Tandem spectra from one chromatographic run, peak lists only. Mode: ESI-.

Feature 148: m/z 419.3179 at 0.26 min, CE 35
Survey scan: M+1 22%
strong (>30%): 89.024 357.282 335.655
medium (5-30%): 262.753 387.744 79.890 352.031 153.880 159.966 148.947

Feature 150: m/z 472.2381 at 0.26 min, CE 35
strong (>30%): 173.403 173.412
medium (5-30%): 441.685 94.065 115.225 67.802 99.323

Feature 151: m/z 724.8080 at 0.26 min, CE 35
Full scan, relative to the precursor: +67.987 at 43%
strong (>30%): 112.986 316.887 248.900 112.982 358.053 459.270 134.847 203.080 83.103 224.930

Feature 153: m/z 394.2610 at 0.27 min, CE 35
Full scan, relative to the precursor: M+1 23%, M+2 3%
strong (>30%): 173.404
medium (5-30%): 225.566 311.606 88.830 85.607 68.358 125.503 140.930 63.757 63.837 98.812

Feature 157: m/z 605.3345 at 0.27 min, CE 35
strong (>30%): 158.975 100.933 115.920
medium (5-30%): 356.365 224.865 100.888 138.023 144.815

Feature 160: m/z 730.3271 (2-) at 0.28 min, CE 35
strong (>30%): 173.405
medium (5-30%): 158.975 552.333 462.285 684.432 594.380 1081.406 177.115 432.351 1096.831 236.346 231.513 170.805 181.419 159.668 136.545 126.587 172.257 125.441

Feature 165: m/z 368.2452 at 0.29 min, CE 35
strong (>30%): 324.092 224.076 296.097
medium (5-30%): 199.044 268.066 222.834 105.087 169.087 62.994

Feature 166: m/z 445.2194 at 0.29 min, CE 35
strong (>30%): 112.985 68.995
medium (5-30%): 104.953 419.320 276.246 298.278 436.214 230.820

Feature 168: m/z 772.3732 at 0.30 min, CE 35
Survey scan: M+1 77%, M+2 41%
strong (>30%): 158.974 432.750 743.055 381.975 361.376 100.933 216.144 195.783 176.906 116.154 130.046 112.985 115.920 114.878
medium (5-30%): 98.949

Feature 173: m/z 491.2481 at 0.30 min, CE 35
strong (>30%): 100.933 158.975 115.920
medium (5-30%): 299.066 144.120 291.016

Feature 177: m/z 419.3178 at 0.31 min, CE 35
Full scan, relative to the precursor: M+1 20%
strong (>30%): 89.024 357.283
medium (5-30%): 375.272 148.956 196.846 238.757 182.029 194.173 182.995

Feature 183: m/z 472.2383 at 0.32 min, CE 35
strong (>30%): 469.876 359.144 71.987 200.812 127.956

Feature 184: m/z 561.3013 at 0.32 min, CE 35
strong (>30%): 496.095 112.985 161.030 117.898

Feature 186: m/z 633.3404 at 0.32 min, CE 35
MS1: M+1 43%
strong (>30%): 626.662 577.017 92.969 407.233

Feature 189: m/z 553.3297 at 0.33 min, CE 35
strong (>30%): 100.933 158.975 398.421 384.369 381.228 400.208 103.082 549.210

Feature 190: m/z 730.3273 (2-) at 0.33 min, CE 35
strong (>30%): 173.403
medium (5-30%): 173.413 158.975 552.334 684.432 594.382 462.284 415.499 291.869 199.765 499.767 218.268 400.213 366.547 524.475 197.118 165.167 138.706 183.323 130.981 162.257 158.577

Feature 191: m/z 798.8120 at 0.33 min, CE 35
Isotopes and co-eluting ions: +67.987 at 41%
strong (>30%): 533.240 254.915 451.677 526.869 456.683 163.105 152.863 137.091 110.963

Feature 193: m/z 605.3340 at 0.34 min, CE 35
strong (>30%): 100.933 158.975 115.920
medium (5-30%): 112.985 86.872 149.944 383.912 201.204 184.039 82.938

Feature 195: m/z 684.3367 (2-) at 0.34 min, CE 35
strong (>30%): 173.407
medium (5-30%): 815.357 1364.489 400.491 1036.053 453.069 262.429 390.373 236.047 222.731 130.742 122.198 124.055

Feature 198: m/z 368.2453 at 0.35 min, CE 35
strong (>30%): 324.092 224.076 296.097 199.045
medium (5-30%): 183.050 75.102 105.931 221.153 199.875 195.961 69.088 182.828 183.972 178.163

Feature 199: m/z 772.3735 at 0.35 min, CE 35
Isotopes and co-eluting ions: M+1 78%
strong (>30%): 158.975 100.933 462.284 594.381 666.405 115.920 144.050
medium (5-30%): 91.055

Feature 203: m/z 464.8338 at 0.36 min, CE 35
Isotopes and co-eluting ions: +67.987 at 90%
strong (>30%): 173.409 260.872 328.860
medium (5-30%): 173.725 278.612 384.583 113.408 403.609 97.530 71.535 68.306

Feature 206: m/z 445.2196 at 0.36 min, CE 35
strong (>30%): 112.985
medium (5-30%): 68.995 104.953 255.257 399.290 270.280 175.115 289.911

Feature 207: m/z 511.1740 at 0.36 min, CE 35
strong (>30%): 333.072 465.168 102.956 238.931 112.985
medium (5-30%): 260.882 306.918 102.022

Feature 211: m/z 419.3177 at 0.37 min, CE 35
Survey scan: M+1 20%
strong (>30%): 89.024
medium (5-30%): 357.282 375.272 373.902 374.684 239.922 394.923 301.136 276.236 277.175 264.175 103.011 217.176

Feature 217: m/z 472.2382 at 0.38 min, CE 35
strong (>30%): 114.090 449.491 148.850 446.185 335.964 434.395 95.993

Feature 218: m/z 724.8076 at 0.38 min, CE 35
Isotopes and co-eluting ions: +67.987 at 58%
strong (>30%): 173.406 147.309 147.319
medium (5-30%): 147.327 248.900 384.876 147.290 147.299 147.337 84.860 199.559 387.608 121.701 672.619 96.674 432.558

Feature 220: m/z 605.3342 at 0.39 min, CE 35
strong (>30%): 100.933 158.975
medium (5-30%): 389.921 402.189 418.690 446.172 446.273 108.013 369.046 597.395

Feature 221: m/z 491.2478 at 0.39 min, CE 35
strong (>30%): 100.933 158.975 115.920
medium (5-30%): 154.137 71.941 121.877 481.787

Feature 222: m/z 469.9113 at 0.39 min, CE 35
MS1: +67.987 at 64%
strong (>30%): 173.406 129.975
medium (5-30%): 107.028 232.945 135.496 188.453 94.288 125.468

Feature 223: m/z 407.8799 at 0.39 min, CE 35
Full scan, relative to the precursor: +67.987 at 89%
strong (>30%): 271.905 394.750 194.177 132.919 260.317 196.191

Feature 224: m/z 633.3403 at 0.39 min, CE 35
strong (>30%): 365.892 120.890 441.910 512.497 508.367 223.914 505.570 79.078

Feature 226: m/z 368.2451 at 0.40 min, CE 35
strong (>30%): 324.092 296.097 224.076 199.045
medium (5-30%): 251.794 255.287 163.104 339.043 158.001 80.114 70.946 250.868 185.798 349.054

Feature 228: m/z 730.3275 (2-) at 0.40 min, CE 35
strong (>30%): 173.403 173.412 552.335
medium (5-30%): 684.430 594.386 158.975 647.797 316.205 914.944 462.282 263.904 263.100 173.809 130.988 156.181 130.994

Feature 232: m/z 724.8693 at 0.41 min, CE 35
strong (>30%): 316.887 112.986 248.899 248.961 175.893 393.045 445.320 427.469 212.987 634.101 247.221 111.847

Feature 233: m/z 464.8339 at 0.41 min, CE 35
strong (>30%): 260.872 328.859
medium (5-30%): 396.848 195.945 90.117 191.138 195.205

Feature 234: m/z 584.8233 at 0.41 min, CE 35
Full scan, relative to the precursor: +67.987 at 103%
strong (>30%): 380.862 244.886 545.097 226.009 156.143 221.046

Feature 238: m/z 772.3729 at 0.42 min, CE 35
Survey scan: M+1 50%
strong (>30%): 158.974 343.164 429.067 100.933 209.186 133.016

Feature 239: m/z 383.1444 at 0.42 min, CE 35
strong (>30%): 84.009 225.978 66.909 354.954 178.948 324.983 129.907 178.957 110.960 70.886 103.009

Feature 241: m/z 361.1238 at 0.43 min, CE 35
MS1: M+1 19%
strong (>30%): 61.988
medium (5-30%): 180.948 218.930 258.012 257.208

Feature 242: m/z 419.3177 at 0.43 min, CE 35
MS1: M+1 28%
strong (>30%): 89.024
medium (5-30%): 357.282 157.047 186.155 194.179 119.844 321.381 325.991 292.010 148.957 106.880 84.014 229.184

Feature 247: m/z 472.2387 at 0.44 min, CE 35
strong (>30%): 367.332 416.168 363.895 97.966 85.897

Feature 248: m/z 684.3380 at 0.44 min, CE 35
strong (>30%): 112.985 644.543 330.290 139.834 253.209 424.405 454.725 82.039

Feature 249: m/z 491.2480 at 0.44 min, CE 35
strong (>30%): 100.933 158.975 115.920
medium (5-30%): 331.266 177.801 174.933 464.693 106.025 300.771 231.837 72.900 101.934 231.238

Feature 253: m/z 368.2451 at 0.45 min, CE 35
strong (>30%): 324.092 224.076 296.096
medium (5-30%): 199.044 352.785 71.992 348.012 331.115 211.260 228.271

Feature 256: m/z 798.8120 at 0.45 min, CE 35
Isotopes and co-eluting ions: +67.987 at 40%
strong (>30%): 147.313 173.410 173.401 147.304 147.332 147.323
medium (5-30%): 429.300 251.429 337.045 147.295 230.351 147.340 126.773 112.237 97.757 103.434 89.371 91.769 93.101

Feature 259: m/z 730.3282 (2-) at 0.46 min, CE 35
strong (>30%): 173.407
medium (5-30%): 158.975 684.431 552.335 594.382 960.931 216.650 551.413 645.168 645.237 528.275 156.894 582.229 234.288 197.097 243.534 185.461 168.824 134.649 213.336 215.935 160.571

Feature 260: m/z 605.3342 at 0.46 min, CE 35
strong (>30%): 158.975 100.933 115.920 112.985
medium (5-30%): 328.372 464.876 218.152 134.109 220.753 94.904 104.985

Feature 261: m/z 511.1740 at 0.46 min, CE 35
strong (>30%): 102.956 333.072 465.169 238.931 315.061 112.985
medium (5-30%): 396.860 177.810 133.907 217.116

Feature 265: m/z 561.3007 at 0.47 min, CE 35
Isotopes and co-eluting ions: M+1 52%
strong (>30%): 112.985 440.045 405.820 322.835 478.057 306.986 411.844 143.007 315.209 306.371

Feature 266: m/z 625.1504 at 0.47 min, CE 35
strong (>30%): 173.402 173.411
medium (5-30%): 99.396 81.328 194.281 184.576 126.486 112.551 90.131 280.984 134.739 194.292 91.256 112.185 140.645 91.928 106.674

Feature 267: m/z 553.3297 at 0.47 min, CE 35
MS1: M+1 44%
strong (>30%): 100.933 158.975 549.652 439.401 262.170 275.281 141.127 115.920 168.030 389.914

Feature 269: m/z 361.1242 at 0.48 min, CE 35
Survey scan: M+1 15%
strong (>30%): 61.988 173.407
medium (5-30%): 125.563 256.468 126.062 203.896

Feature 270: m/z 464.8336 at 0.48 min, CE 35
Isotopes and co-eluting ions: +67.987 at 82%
strong (>30%): 260.872 328.860
medium (5-30%): 396.846 146.923 429.523 153.029 434.360 106.122

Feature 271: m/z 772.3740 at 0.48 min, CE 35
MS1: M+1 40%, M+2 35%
strong (>30%): 100.933 594.382 744.736 443.503 158.974 558.121 308.981 115.920 255.943 205.821 239.834 121.930 168.199 126.151 116.030
medium (5-30%): 116.026 90.045 89.938

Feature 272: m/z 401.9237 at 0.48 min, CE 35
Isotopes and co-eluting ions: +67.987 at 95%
strong (>30%): 129.975
medium (5-30%): 136.054 204.764 224.125 191.240 350.709 179.212

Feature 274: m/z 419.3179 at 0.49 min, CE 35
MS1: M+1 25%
strong (>30%): 89.024
medium (5-30%): 357.281 375.273 359.400 406.084 172.110 337.294 362.917 139.882 249.214 241.119

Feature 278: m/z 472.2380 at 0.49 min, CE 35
strong (>30%): 109.120 208.998 244.231 392.094 397.910 114.874

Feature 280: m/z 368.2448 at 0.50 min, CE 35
strong (>30%): 324.091 296.096 224.076 183.050
medium (5-30%): 199.044 291.915 71.882 167.127

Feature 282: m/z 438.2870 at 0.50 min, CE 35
strong (>30%): 373.312 404.979 117.840 66.988 115.013 275.746

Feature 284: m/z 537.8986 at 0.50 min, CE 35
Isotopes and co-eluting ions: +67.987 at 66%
strong (>30%): 129.975 167.136 512.863 72.997

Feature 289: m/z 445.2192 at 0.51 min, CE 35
strong (>30%): 112.985 68.995
medium (5-30%): 104.953 164.061 240.926 120.043 288.078 325.200

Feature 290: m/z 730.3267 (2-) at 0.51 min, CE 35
strong (>30%): 173.407 147.311
medium (5-30%): 684.432 552.334 147.320 173.398 158.975 594.381 147.301 147.328 628.812 218.539 672.180 547.623 147.338 141.794 215.316 170.250 228.708 241.012 147.292 147.355

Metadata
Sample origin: Homo sapiens
Acquired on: Obitrap ID-X Tribrid
Material: tibial bone
Clinical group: deceased body donor
Time: 872 days post-mortem
Method: HILIC, negative ESI, metabolomics
Decomposition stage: Skeletonised
Project: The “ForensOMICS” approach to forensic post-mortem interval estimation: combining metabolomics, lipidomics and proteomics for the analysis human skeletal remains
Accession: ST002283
